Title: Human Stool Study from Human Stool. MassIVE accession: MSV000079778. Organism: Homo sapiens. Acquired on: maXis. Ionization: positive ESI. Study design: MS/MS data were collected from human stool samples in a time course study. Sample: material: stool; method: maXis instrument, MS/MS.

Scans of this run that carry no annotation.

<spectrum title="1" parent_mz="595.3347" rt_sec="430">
<peakList>
<peak x="102.065" I="2430"/>
<peak x="124.077" I="2339"/>
<peak x="133.082" I="4070"/>
<peak x="134.088" I="892"/>
<peak x="144.072" I="971"/>
<peak x="146.088" I="1151"/>
<peak x="168.098" I="1365"/>
<peak x="177.107" I="2450"/>
<peak x="180.096" I="10000"/>
<peak x="181.100" I="1747"/>
<peak x="303.162" I="1606"/>
<peak x="345.173" I="1682"/>
<peak x="470.251" I="1700"/>
<peak x="595.330" I="1237"/>
</peakList>
</spectrum>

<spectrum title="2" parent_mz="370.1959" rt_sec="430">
<peakList>
<peak x="95.083" I="1201"/>
<peak x="111.023" I="1146"/>
<peak x="119.082" I="1947"/>
<peak x="132.007" I="10000"/>
<peak x="158.026" I="1320"/>
<peak x="160.043" I="1783"/>
<peak x="189.156" I="1738"/>
<peak x="192.030" I="1238"/>
<peak x="206.043" I="1274"/>
<peak x="264.174" I="2302"/>
<peak x="310.172" I="5786"/>
<peak x="324.189" I="2729"/>
<peak x="355.256" I="1501"/>
<peak x="370.195" I="3357"/>
</peakList>
</spectrum>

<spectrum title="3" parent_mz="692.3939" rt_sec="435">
<peakList>
<peak x="102.064" I="6616"/>
<peak x="124.077" I="2383"/>
<peak x="133.081" I="10000"/>
<peak x="144.071" I="2852"/>
<peak x="146.090" I="3667"/>
<peak x="155.090" I="2416"/>
<peak x="166.083" I="3721"/>
<peak x="174.065" I="2219"/>
<peak x="177.106" I="6060"/>
<peak x="180.097" I="3135"/>
<peak x="188.098" I="3472"/>
<peak x="203.117" I="2133"/>
<peak x="221.129" I="2830"/>
<peak x="232.118" I="1882"/>
</peakList>
</spectrum>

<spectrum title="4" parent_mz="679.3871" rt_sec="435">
<peakList>
<peak x="102.066" I="2769"/>
<peak x="124.076" I="6279"/>
<peak x="133.082" I="10000"/>
<peak x="137.054" I="1802"/>
<peak x="144.073" I="6240"/>
<peak x="146.088" I="3376"/>
<peak x="147.033" I="1761"/>
<peak x="166.085" I="3735"/>
<peak x="175.088" I="1775"/>
<peak x="177.105" I="6768"/>
<peak x="180.095" I="2676"/>
<peak x="188.095" I="3921"/>
<peak x="221.129" I="1775"/>
<peak x="265.154" I="1696"/>
</peakList>
</spectrum>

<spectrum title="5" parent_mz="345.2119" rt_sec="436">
<peakList>
<peak x="146.058" I="3564"/>
<peak x="147.053" I="3328"/>
<peak x="161.068" I="1489"/>
<peak x="162.052" I="1754"/>
<peak x="170.056" I="1160"/>
<peak x="184.072" I="2979"/>
<peak x="187.084" I="1129"/>
<peak x="205.058" I="1114"/>
<peak x="206.066" I="1394"/>
<peak x="219.072" I="2114"/>
<peak x="284.196" I="3826"/>
<peak x="285.192" I="10000"/>
<peak x="286.193" I="1317"/>
<peak x="345.211" I="2898"/>
</peakList>
</spectrum>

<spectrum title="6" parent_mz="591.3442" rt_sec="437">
<peakList>
<peak x="102.067" I="1733"/>
<peak x="124.078" I="1326"/>
<peak x="133.084" I="3699"/>
<peak x="136.110" I="1555"/>
<peak x="166.086" I="1093"/>
<peak x="177.109" I="2217"/>
<peak x="180.099" I="10000"/>
<peak x="181.103" I="1157"/>
<peak x="259.178" I="1003"/>
<peak x="299.170" I="2629"/>
<peak x="300.177" I="1150"/>
<peak x="301.151" I="2771"/>
<peak x="347.152" I="2054"/>
<peak x="470.256" I="1032"/>
</peakList>
</spectrum>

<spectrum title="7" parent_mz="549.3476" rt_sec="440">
<peakList>
<peak x="102.068" I="447"/>
<peak x="120.084" I="557"/>
<peak x="124.080" I="474"/>
<peak x="133.088" I="828"/>
<peak x="134.097" I="2120"/>
<peak x="135.102" I="400"/>
<peak x="150.091" I="367"/>
<peak x="180.103" I="10000"/>
<peak x="181.105" I="1614"/>
<peak x="257.166" I="3867"/>
<peak x="258.169" I="954"/>
<peak x="299.181" I="352"/>
<peak x="424.264" I="347"/>
<peak x="547.362" I="371"/>
</peakList>
</spectrum>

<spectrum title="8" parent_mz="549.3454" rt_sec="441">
<peakList>
<peak x="102.068" I="750"/>
<peak x="120.082" I="821"/>
<peak x="132.081" I="627"/>
<peak x="133.087" I="664"/>
<peak x="134.097" I="1423"/>
<peak x="135.099" I="629"/>
<peak x="150.093" I="501"/>
<peak x="168.106" I="587"/>
<peak x="177.112" I="852"/>
<peak x="180.102" I="10000"/>
<peak x="181.105" I="1229"/>
<peak x="254.149" I="494"/>
<peak x="257.166" I="4058"/>
<peak x="258.169" I="1276"/>
</peakList>
</spectrum>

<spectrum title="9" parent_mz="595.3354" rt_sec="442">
<peakList>
<peak x="124.074" I="432"/>
<peak x="180.098" I="10000"/>
<peak x="181.100" I="1098"/>
<peak x="303.163" I="2274"/>
<peak x="304.165" I="502"/>
<peak x="305.176" I="338"/>
<peak x="345.173" I="455"/>
<peak x="470.253" I="651"/>
<peak x="471.257" I="247"/>
</peakList>
</spectrum>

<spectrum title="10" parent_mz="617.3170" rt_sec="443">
<peakList>
<peak x="133.082" I="1438"/>
<peak x="148.070" I="1144"/>
<peak x="177.108" I="1371"/>
<peak x="180.097" I="1026"/>
<peak x="202.078" I="8096"/>
<peak x="203.082" I="1183"/>
<peak x="313.144" I="10000"/>
<peak x="314.147" I="2539"/>
<peak x="315.160" I="3628"/>
<peak x="316.165" I="1028"/>
<peak x="325.143" I="6621"/>
<peak x="326.147" I="1196"/>
<peak x="327.157" I="1183"/>
<peak x="617.316" I="3230"/>
</peakList>
</spectrum>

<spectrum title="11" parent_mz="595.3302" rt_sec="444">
<peakList>
<peak x="124.071" I="342"/>
<peak x="180.096" I="10000"/>
<peak x="181.099" I="1138"/>
<peak x="303.160" I="2408"/>
<peak x="304.163" I="459"/>
<peak x="305.173" I="274"/>
<peak x="345.169" I="328"/>
<peak x="470.248" I="561"/>
</peakList>
</spectrum>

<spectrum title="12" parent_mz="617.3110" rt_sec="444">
<peakList>
<peak x="133.082" I="1114"/>
<peak x="148.067" I="1182"/>
<peak x="177.105" I="1118"/>
<peak x="180.095" I="1610"/>
<peak x="202.077" I="7764"/>
<peak x="203.079" I="1110"/>
<peak x="313.141" I="10000"/>
<peak x="314.144" I="1720"/>
<peak x="315.157" I="4927"/>
<peak x="316.161" I="1443"/>
<peak x="325.140" I="6118"/>
<peak x="326.145" I="993"/>
<peak x="327.156" I="1869"/>
<peak x="617.310" I="3667"/>
</peakList>
</spectrum>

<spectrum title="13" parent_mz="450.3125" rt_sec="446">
<peakList>
<peak x="135.114" I="1860"/>
<peak x="147.113" I="2725"/>
<peak x="149.129" I="1927"/>
<peak x="158.077" I="2534"/>
<peak x="161.128" I="2637"/>
<peak x="201.159" I="2487"/>
<peak x="211.144" I="2849"/>
<peak x="215.173" I="3562"/>
<peak x="229.154" I="2159"/>
<peak x="321.250" I="5103"/>
<peak x="339.260" I="8105"/>
<peak x="340.264" I="2744"/>
<peak x="414.292" I="10000"/>
<peak x="415.295" I="4243"/>
</peakList>
</spectrum>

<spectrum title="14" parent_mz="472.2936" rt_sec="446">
<peakList>
<peak x="129.098" I="1130"/>
<peak x="133.085" I="692"/>
<peak x="143.067" I="748"/>
<peak x="145.097" I="585"/>
<peak x="180.101" I="865"/>
<peak x="181.081" I="646"/>
<peak x="204.130" I="787"/>
<peak x="205.122" I="753"/>
<peak x="397.265" I="1085"/>
<peak x="398.265" I="911"/>
<peak x="415.290" I="607"/>
<peak x="454.286" I="1079"/>
<peak x="455.297" I="680"/>
<peak x="472.293" I="10000"/>
</peakList>
</spectrum>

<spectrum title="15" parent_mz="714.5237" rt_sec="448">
<peakList>
<peak x="118.084" I="984"/>
<peak x="133.084" I="1108"/>
<peak x="146.091" I="966"/>
<peak x="152.055" I="824"/>
<peak x="177.109" I="779"/>
<peak x="180.099" I="717"/>
<peak x="240.264" I="623"/>
<peak x="291.174" I="748"/>
<peak x="388.331" I="939"/>
<peak x="432.361" I="1630"/>
<peak x="476.383" I="2351"/>
<peak x="520.409" I="842"/>
<peak x="521.416" I="819"/>
<peak x="714.521" I="10000"/>
</peakList>
</spectrum>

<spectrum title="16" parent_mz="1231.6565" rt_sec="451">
<peakList>
<peak x="155.069" I="452"/>
<peak x="349.141" I="863"/>
<peak x="367.151" I="1256"/>
<peak x="385.138" I="518"/>
<peak x="456.214" I="2289"/>
<peak x="457.214" I="506"/>
<peak x="510.223" I="5503"/>
<peak x="511.226" I="1727"/>
<peak x="528.246" I="449"/>
<peak x="635.306" I="10000"/>
<peak x="636.312" I="3782"/>
<peak x="637.312" I="844"/>
<peak x="1229.650" I="617"/>
<peak x="1231.656" I="6201"/>
</peakList>
</spectrum>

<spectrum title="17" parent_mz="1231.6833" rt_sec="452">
<peakList>
<peak x="155.072" I="592"/>
<peak x="331.137" I="634"/>
<peak x="349.149" I="1276"/>
<peak x="367.155" I="1309"/>
<peak x="456.226" I="2283"/>
<peak x="510.235" I="5444"/>
<peak x="511.241" I="1875"/>
<peak x="633.301" I="1103"/>
<peak x="634.312" I="627"/>
<peak x="635.320" I="10000"/>
<peak x="636.324" I="4131"/>
<peak x="637.326" I="1149"/>
<peak x="1229.669" I="723"/>
<peak x="1231.683" I="5059"/>
</peakList>
</spectrum>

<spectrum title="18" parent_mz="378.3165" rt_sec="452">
<peakList>
<peak x="95.062" I="695"/>
<peak x="107.062" I="649"/>
<peak x="110.072" I="551"/>
<peak x="137.064" I="674"/>
<peak x="168.106" I="547"/>
<peak x="305.298" I="10000"/>
<peak x="306.303" I="1969"/>
<peak x="315.285" I="761"/>
<peak x="317.297" I="618"/>
<peak x="332.311" I="6025"/>
<peak x="333.312" I="947"/>
<peak x="334.324" I="2308"/>
<peak x="335.327" I="803"/>
<peak x="378.318" I="3997"/>
</peakList>
</spectrum>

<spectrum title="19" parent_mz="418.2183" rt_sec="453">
<peakList>
<peak x="130.067" I="10000"/>
<peak x="131.069" I="1199"/>
<peak x="134.063" I="493"/>
<peak x="180.105" I="469"/>
<peak x="229.136" I="2883"/>
<peak x="230.139" I="976"/>
<peak x="263.090" I="531"/>
<peak x="289.159" I="7349"/>
<peak x="290.159" I="1985"/>
<peak x="291.163" I="617"/>
<peak x="301.160" I="3406"/>
<peak x="302.162" I="1017"/>
<peak x="357.282" I="490"/>
<peak x="418.219" I="783"/>
</peakList>
</spectrum>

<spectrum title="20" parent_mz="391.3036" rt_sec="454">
<peakList>
<peak x="133.107" I="3848"/>
<peak x="135.123" I="2686"/>
<peak x="145.108" I="4255"/>
<peak x="147.123" I="6362"/>
<peak x="161.140" I="6938"/>
<peak x="199.157" I="4277"/>
<peak x="201.173" I="4380"/>
<peak x="213.174" I="3530"/>
<peak x="215.189" I="4753"/>
<peak x="309.271" I="6836"/>
<peak x="319.259" I="2764"/>
<peak x="327.283" I="6553"/>
<peak x="337.269" I="4536"/>
<peak x="355.279" I="10000"/>
</peakList>
</spectrum>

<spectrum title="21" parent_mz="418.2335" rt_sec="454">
<peakList>
<peak x="109.109" I="750"/>
<peak x="130.071" I="10000"/>
<peak x="131.076" I="1389"/>
<peak x="135.122" I="512"/>
<peak x="147.122" I="562"/>
<peak x="152.078" I="585"/>
<peak x="161.140" I="562"/>
<peak x="229.143" I="3875"/>
<peak x="289.167" I="7427"/>
<peak x="290.170" I="1362"/>
<peak x="294.150" I="1120"/>
<peak x="295.155" I="1353"/>
<peak x="301.170" I="4592"/>
<peak x="302.173" I="576"/>
</peakList>
</spectrum>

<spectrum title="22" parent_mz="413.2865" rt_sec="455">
<peakList>
<peak x="119.090" I="2302"/>
<peak x="123.121" I="1993"/>
<peak x="133.108" I="1719"/>
<peak x="145.108" I="1890"/>
<peak x="159.125" I="1907"/>
<peak x="161.141" I="2732"/>
<peak x="175.163" I="1959"/>
<peak x="180.109" I="2268"/>
<peak x="191.156" I="1873"/>
<peak x="252.108" I="1821"/>
<peak x="255.230" I="1770"/>
<peak x="271.236" I="2732"/>
<peak x="357.297" I="2457"/>
<peak x="413.287" I="10000"/>
</peakList>
</spectrum>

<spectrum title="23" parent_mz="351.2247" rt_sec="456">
<peakList>
<peak x="95.087" I="3503"/>
<peak x="109.104" I="1818"/>
<peak x="123.085" I="3662"/>
<peak x="163.113" I="1818"/>
<peak x="174.099" I="1844"/>
<peak x="175.127" I="2112"/>
<peak x="175.154" I="1871"/>
<peak x="179.149" I="10000"/>
<peak x="267.114" I="1818"/>
<peak x="284.761" I="1844"/>
<peak x="332.285" I="1871"/>
<peak x="349.285" I="2754"/>
<peak x="349.401" I="1952"/>
<peak x="351.228" I="2620"/>
</peakList>
</spectrum>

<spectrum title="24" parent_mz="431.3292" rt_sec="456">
<peakList>
<peak x="121.104" I="3174"/>
<peak x="145.102" I="2773"/>
<peak x="159.122" I="3013"/>
<peak x="168.105" I="1859"/>
<peak x="180.108" I="2517"/>
<peak x="199.158" I="2260"/>
<peak x="211.154" I="2708"/>
<peak x="213.167" I="2147"/>
<peak x="255.219" I="4600"/>
<peak x="299.216" I="1907"/>
<peak x="367.314" I="2324"/>
<peak x="368.313" I="2068"/>
<peak x="413.318" I="10000"/>
<peak x="414.323" I="3943"/>
</peakList>
</spectrum>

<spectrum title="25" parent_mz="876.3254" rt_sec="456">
<peakList>
<peak x="126.059" I="6938"/>
<peak x="133.086" I="1842"/>
<peak x="143.078" I="1842"/>
<peak x="155.069" I="1954"/>
<peak x="163.066" I="2520"/>
<peak x="173.086" I="2068"/>
<peak x="180.108" I="3420"/>
<peak x="240.090" I="3083"/>
<peak x="253.132" I="2274"/>
<peak x="258.108" I="2688"/>
<peak x="276.117" I="10000"/>
<peak x="293.196" I="2142"/>
<peak x="583.274" I="2086"/>
<peak x="589.316" I="2500"/>
</peakList>
</spectrum>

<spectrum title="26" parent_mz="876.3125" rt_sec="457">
<peakList>
<peak x="109.028" I="2974"/>
<peak x="126.057" I="10000"/>
<peak x="133.089" I="2384"/>
<peak x="155.070" I="2954"/>
<peak x="180.105" I="3691"/>
<peak x="194.079" I="2279"/>
<peak x="198.075" I="4578"/>
<peak x="205.075" I="2532"/>
<peak x="235.085" I="3796"/>
<peak x="258.100" I="4727"/>
<peak x="276.111" I="9365"/>
<peak x="418.209" I="2363"/>
<peak x="438.160" I="2468"/>
<peak x="583.266" I="2341"/>
</peakList>
</spectrum>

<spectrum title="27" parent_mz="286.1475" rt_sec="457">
<peakList>
<peak x="103.056" I="478"/>
<peak x="115.057" I="3311"/>
<peak x="131.050" I="997"/>
<peak x="135.046" I="4639"/>
<peak x="136.050" I="856"/>
<peak x="143.051" I="3542"/>
<peak x="144.055" I="651"/>
<peak x="151.101" I="681"/>
<peak x="159.049" I="1145"/>
<peak x="171.046" I="3550"/>
<peak x="173.062" I="1399"/>
<peak x="201.058" I="10000"/>
<peak x="202.060" I="1952"/>
<peak x="286.149" I="1689"/>
</peakList>
</spectrum>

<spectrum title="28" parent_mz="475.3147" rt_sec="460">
<peakList>
<peak x="138.037" I="2174"/>
<peak x="149.134" I="2737"/>
<peak x="161.095" I="2737"/>
<peak x="161.134" I="2404"/>
<peak x="175.083" I="3018"/>
<peak x="180.105" I="2507"/>
<peak x="203.154" I="3018"/>
<peak x="229.071" I="2404"/>
<peak x="255.211" I="2302"/>
<peak x="273.175" I="2277"/>
<peak x="399.324" I="2761"/>
<peak x="472.327" I="2532"/>
<peak x="473.341" I="2634"/>
<peak x="475.313" I="10000"/>
</peakList>
</spectrum>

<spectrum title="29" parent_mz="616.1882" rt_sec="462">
<peakList>
<peak x="133.088" I="409"/>
<peak x="144.078" I="341"/>
<peak x="148.077" I="305"/>
<peak x="177.116" I="404"/>
<peak x="180.102" I="426"/>
<peak x="202.087" I="1166"/>
<peak x="315.173" I="2214"/>
<peak x="327.170" I="517"/>
<peak x="555.171" I="392"/>
<peak x="557.174" I="5254"/>
<peak x="558.176" I="1909"/>
<peak x="559.180" I="457"/>
<peak x="614.194" I="1290"/>
<peak x="616.188" I="10000"/>
</peakList>
</spectrum>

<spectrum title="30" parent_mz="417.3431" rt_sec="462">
<peakList>
<peak x="119.089" I="4526"/>
<peak x="130.065" I="10000"/>
<peak x="145.102" I="4353"/>
<peak x="147.119" I="4082"/>
<peak x="149.134" I="4893"/>
<peak x="161.137" I="5225"/>
<peak x="175.152" I="3501"/>
<peak x="187.147" I="4739"/>
<peak x="189.170" I="3250"/>
<peak x="211.152" I="3384"/>
<peak x="255.211" I="3674"/>
<peak x="289.161" I="4102"/>
<peak x="357.281" I="4893"/>
<peak x="381.321" I="5938"/>
</peakList>
</spectrum>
